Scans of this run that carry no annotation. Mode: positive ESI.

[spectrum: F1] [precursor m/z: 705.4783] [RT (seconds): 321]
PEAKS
147.1161=612|163.1539=413|182.1265=399|185.1549=605|195.1372=790
203.1805=457|215.1762=428|247.1655=517|316.2856=1321|339.2677=804
357.2793=9999|358.2839=3054|375.2847=849|507.2502=420
END

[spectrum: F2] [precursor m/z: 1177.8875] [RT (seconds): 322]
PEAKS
339.2669=648|357.2789=9999|358.2834=2389|359.2879=370|375.2897=1503
376.2919=456|785.5914=3928|786.5980=1808|787.5978=496
END

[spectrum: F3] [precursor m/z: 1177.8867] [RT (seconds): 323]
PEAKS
339.2672=579|357.2787=9999|358.2821=2331|359.2809=369|375.2889=1457
376.2937=303|785.5925=4062|786.5961=1720|787.5990=649
END

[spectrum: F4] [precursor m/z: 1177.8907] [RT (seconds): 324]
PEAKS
357.2780=9999|358.2812=2082|359.2850=314|375.2867=1492|376.2929=787
785.5925=4416|786.5966=2158|787.6002=625
END

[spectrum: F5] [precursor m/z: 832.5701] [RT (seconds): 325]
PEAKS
89.0683=465|211.1469=708|247.1415=550|299.2588=7714|300.2680=571
379.2114=687|422.2650=644|423.2718=581|438.2534=423|440.2222=771
440.2769=9999|441.2875=2282|442.2769=433|661.3704=602
END

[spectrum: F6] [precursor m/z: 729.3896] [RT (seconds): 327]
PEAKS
207.0918=3986|208.0942=498|259.1424=515|273.1595=1022|299.1357=490
301.1551=9999|302.1591=1589|357.1481=619|415.2583=464|429.2414=5668
430.2420=2474|726.3438=558|727.2980=945|729.3976=2715
END

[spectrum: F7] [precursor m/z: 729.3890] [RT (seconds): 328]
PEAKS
199.1263=613|207.0902=3237|241.1341=802|273.1613=658|299.1371=484
301.1548=9999|302.1564=1188|415.2831=560|429.2403=3593|430.2473=1104
726.4697=704|727.3027=726|727.3618=477|729.3881=3125
END

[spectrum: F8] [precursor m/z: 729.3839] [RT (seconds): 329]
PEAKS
207.0924=3488|208.0952=705|225.1623=763|226.1092=464|275.1367=696
301.1547=9999|302.1565=1806|415.2761=531|419.2534=483|429.2395=5302
430.2474=3071|726.3486=715|727.3077=1140|729.3828=1545
END

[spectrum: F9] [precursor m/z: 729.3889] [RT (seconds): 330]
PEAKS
180.0805=551|207.0930=2798|208.0931=498|273.1616=516|299.1371=1407
301.1554=9999|302.1571=1599|429.2400=6259|430.2358=743|431.2423=682
726.3273=420|727.3276=1460|727.3964=944|729.3893=1617
END

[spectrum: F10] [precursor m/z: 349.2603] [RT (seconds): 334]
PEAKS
95.0847=365|151.1483=1182|199.1684=9999|200.1765=1283|303.2694=723
331.2520=527|332.2743=398
END

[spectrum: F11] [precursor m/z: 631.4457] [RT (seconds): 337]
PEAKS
89.0596=417|133.0845=558|199.1695=9999|200.1723=1366|613.4172=1172
614.4202=351|631.4468=1434
END

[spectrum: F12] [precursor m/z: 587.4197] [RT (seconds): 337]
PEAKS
89.0590=388|199.1695=9999|200.1723=1184|569.3912=1318|570.3922=328
587.4215=973
END

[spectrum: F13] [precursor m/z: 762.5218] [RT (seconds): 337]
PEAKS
89.0607=590|133.0851=714|199.1692=9999|200.1721=1387|745.4974=524
762.5248=5424
END

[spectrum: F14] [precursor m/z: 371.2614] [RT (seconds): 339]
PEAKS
109.1019=539|121.0644=9999|122.0703=902|135.0781=1024|135.1178=840
147.0812=2158|159.0791=586|161.0971=1732|201.1642=586|219.1707=821
237.1885=727|335.2351=1300|353.2486=1964|354.2493=611
END

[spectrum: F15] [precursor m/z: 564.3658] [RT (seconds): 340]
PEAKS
199.1698=548|201.1622=484|407.1797=196|503.3129=287|512.8314=518
528.3058=189|561.3249=5473|562.3275=2398|562.4118=174|564.3652=9999
END

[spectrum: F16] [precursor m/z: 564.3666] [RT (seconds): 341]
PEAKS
89.0607=128|139.0775=136|158.0557=108|184.0702=99|199.1679=160
201.1639=138|512.3218=130|512.8258=177|546.3534=312|547.3592=130
561.3246=1943|562.3269=928|562.7874=115|564.3659=9999
END

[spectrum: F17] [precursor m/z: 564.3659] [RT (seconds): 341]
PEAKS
176.1029=122|199.1712=144|415.2813=165|435.2370=168|439.2597=125
512.3215=226|512.8005=132|512.8400=180|524.3872=141|546.3685=242
561.3243=1432|562.3273=630|562.4032=153|564.3652=9999
END

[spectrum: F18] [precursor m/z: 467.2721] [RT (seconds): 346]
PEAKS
85.0994=846|109.1000=1110|149.0968=2408|155.0091=1533|294.2788=1022
295.2870=730|313.2727=1649|325.2735=9999|326.2791=2248|385.3072=759
411.3649=1182|448.2868=1313|449.2717=1153|464.3444=1022
END

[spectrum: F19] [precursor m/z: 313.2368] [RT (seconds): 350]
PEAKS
95.0831=520|109.1038=580|123.1245=780|137.1049=580|161.0972=500
188.0394=960|194.1034=640|195.0627=680|257.0863=520|257.2356=640
275.1833=560|311.1624=540|311.1945=740|313.2346=9999
END

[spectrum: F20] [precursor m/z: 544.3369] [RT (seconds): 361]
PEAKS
104.1044=2253|177.1077=842|280.2367=656|338.2420=685|339.2847=670
361.2686=670|471.2674=642|485.2601=5034|486.2628=2140|541.2772=2054
541.3325=956|541.7852=1854|542.2853=942|544.3405=9999
END

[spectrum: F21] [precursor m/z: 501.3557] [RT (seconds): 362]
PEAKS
115.1101=600|155.0101=734|175.1457=539|245.1472=563|279.1582=612
327.2883=5473|328.2960=1921|415.1901=600|424.3246=514|456.2178=845
459.2588=942|499.3011=1211|499.3732=5971|501.3577=9999
END

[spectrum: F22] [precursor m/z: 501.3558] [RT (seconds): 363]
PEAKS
117.0930=666|122.1023=800|147.1154=967|173.0240=833|203.1806=1067
207.1815=750|316.8167=733|327.2921=4467|328.2862=1150|433.2056=767
481.2970=1067|498.3524=733|499.3717=8334|501.3577=9999
END

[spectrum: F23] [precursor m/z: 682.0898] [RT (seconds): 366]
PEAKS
89.0591=9999|124.0790=5080|147.0816=4285|165.0913=5397|166.0909=6826
188.1020=6826|247.2075=5794|276.1565=5000|407.2063=8329|675.1071=4919
679.4379=6112|680.1165=6269|680.4434=9445|682.0945=7461
END

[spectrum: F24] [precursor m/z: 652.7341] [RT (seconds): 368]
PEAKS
85.1000=2776|89.0581=5014|131.0684=2239|133.0865=9999|177.1123=4655
210.1136=2925|227.1945=2447|243.1501=2387|291.2349=2597|407.2038=3879
645.0743=2268|645.7296=2656|651.0842=3791|652.7353=4299
END

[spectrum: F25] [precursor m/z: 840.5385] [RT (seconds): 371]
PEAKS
133.0867=228|227.1991=465|228.2069=212|639.3540=236|640.3652=121
836.5844=234|837.5046=1133|837.5750=165|838.0073=939|838.5091=693
839.0010=182|840.5380=9999
END

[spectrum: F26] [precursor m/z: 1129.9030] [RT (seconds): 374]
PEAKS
149.1326=352|195.1377=492|249.1851=416|263.2012=337|323.2724=488
341.2843=1124|359.2946=9999|360.2980=2474|361.3014=342|735.5933=881
736.5967=450|753.6037=4121|754.6074=2084|755.6110=594
END

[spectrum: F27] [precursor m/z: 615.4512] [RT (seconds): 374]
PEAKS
89.0594=409|133.0855=442|227.2006=9999|228.2043=1551|597.4216=1050
598.4265=374|615.4514=1105
END

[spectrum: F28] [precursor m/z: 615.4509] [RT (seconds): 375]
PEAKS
89.0593=431|133.0854=521|227.2006=9999|228.2041=1572|597.4205=1058
598.4250=338|615.4507=1089
END

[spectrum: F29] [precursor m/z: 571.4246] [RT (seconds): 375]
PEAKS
89.0596=389|133.0857=370|227.2007=9999|228.2042=1507|553.3955=1310
554.3972=362|571.4247=818
END

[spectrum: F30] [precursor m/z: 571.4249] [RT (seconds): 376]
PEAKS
89.0595=356|133.0862=435|227.2008=9999|228.2038=1462|553.3945=1499
554.3989=507|571.4244=1024
END

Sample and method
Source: Homo sapiens
MS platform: maXis
Study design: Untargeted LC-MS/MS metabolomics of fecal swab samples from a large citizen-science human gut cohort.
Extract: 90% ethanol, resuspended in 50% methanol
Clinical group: healthy
Material: feces
Title: AmericanGut3K dataset
MassIVE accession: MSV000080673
